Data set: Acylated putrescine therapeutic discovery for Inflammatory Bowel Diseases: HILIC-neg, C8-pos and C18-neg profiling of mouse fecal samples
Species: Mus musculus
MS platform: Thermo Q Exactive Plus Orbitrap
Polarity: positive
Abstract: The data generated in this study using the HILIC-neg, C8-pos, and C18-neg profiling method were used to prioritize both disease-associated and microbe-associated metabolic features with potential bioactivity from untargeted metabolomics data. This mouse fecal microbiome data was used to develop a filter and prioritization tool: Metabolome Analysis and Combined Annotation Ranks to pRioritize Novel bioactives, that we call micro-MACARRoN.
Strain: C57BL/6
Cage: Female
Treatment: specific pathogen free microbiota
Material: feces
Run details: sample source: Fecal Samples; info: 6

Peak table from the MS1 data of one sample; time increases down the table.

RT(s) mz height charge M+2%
551 730.632 3.5e5 1 -
551 327.078 3.7e5 - -
551 655.566 5.2e5 1 -
551 735.590 5.1e5 1 -
551 701.409 4.1e5 1 -
552 713.608 4.3e5 - -
552 844.687 1.8e6 1 18
552 607.391 3.1e5 - -
552 866.669 1.1e6 1 -
552 676.010 4.9e5 - -
552 569.515 3.5e5 1 -
552 682.634 3.4e5 1 -
552 600.557 1.4e6 1 10
552 537.524 3.9e5 - -
553 554.551 8.9e5 1 10
553 723.602 1.9e6 - -
553 718.647 6.2e5 1 -
553 749.632 3.1e5 - -
554 680.619 5.6e5 1 -
554 737.573 4.3e5 1 -
554 607.470 3.9e5 - -
554 724.605 3.6e5 - -
554 514.483 3.3e5 - -
554 730.657 6.4e5 1 -
555 674.515 8.0e5 - -
555 341.305 9.2e5 1 -
555 688.609 7.4e5 1 -
555 634.541 4.7e5 1 -
555 728.559 7.3e5 1 17
555 693.564 1.7e6 1 11
555 824.659 4.7e5 1 20
555 568.530 4.4e5 1 -
555 802.677 4.2e5 1 -
556 746.570 8.5e5 1 -
556 573.486 6.5e5 1 -
556 624.556 6.0e5 1 -
556 629.512 4.9e5 1 -
557 761.605 4.2e5 - -
557 756.650 2.9e5 1 -
557 556.530 1.3e6 1 -
557 892.628 8.1e5 1 13
557 519.308 7.3e5 - -
557 825.562 4.8e5 1 15
557 634.541 3.9e5 - -
557 804.583 3.8e5 - -
557 810.599 3.4e5 - -
557 626.608 3.1e5 1 -
557 805.555 2.9e5 1 -
557 786.637 8.8e5 1 -
557 571.549 3.7e5 - -
558 226.253 1.1e6 1 -
558 802.641 1.3e6 1 17
558 803.580 8.1e5 - -
558 809.603 3.1e5 - -
558 820.606 1.6e6 - -
558 570.546 9.4e5 - -
558 537.319 4.0e5 1 -
558 662.572 4.8e5 1 -
558 667.527 4.0e5 - -
559 821.610 8.4e5 - -
559 539.504 5.0e5 - -
559 584.543 4.5e5 1 -
559 555.330 4.2e5 - -
559 594.582 6.0e5 1 -
560 240.268 7.5e5 - -
560 817.613 5.4e5 1 28
560 638.608 3.4e5 1 -
560 706.577 3.1e5 1 -
560 299.258 1.7e6 1 -
560 633.486 1.6e6 1 13
560 595.530 9.8e5 1 8
560 653.584 4.0e5 - -
561 742.656 9.4e5 1 15
561 772.630 9.0e5 1 18
561 428.425 8.6e5 - -
561 624.593 3.1e5 1 -
561 832.688 1.4e6 1 18
561 854.669 1.0e6 1 18
561 411.399 6.0e5 1 -
561 814.633 5.0e5 1 -
562 777.586 1.0e6 - -
562 429.429 3.3e5 - -
562 761.569 9.5e5 1 -
562 545.509 6.9e5 1 14
562 464.483 1.5e6 1 6
562 594.544 1.3e6 1 -
562 778.594 9.1e5 1 17
562 668.619 3.6e5 1 -
562 743.559 3.0e5 1 -
563 599.501 1.2e6 1 -
563 598.560 1.0e6 1 -
563 608.562 4.8e5 1 -
563 565.519 3.6e5 1 -
563 552.514 3.4e5 1 -
563 600.557 1.6e6 1 9
563 864.633 7.7e5 1 18
563 700.646 4.6e5 1 12
564 569.570 6.7e5 1 -
564 605.550 4.0e5 1 -
564 683.598 3.4e5 1 -
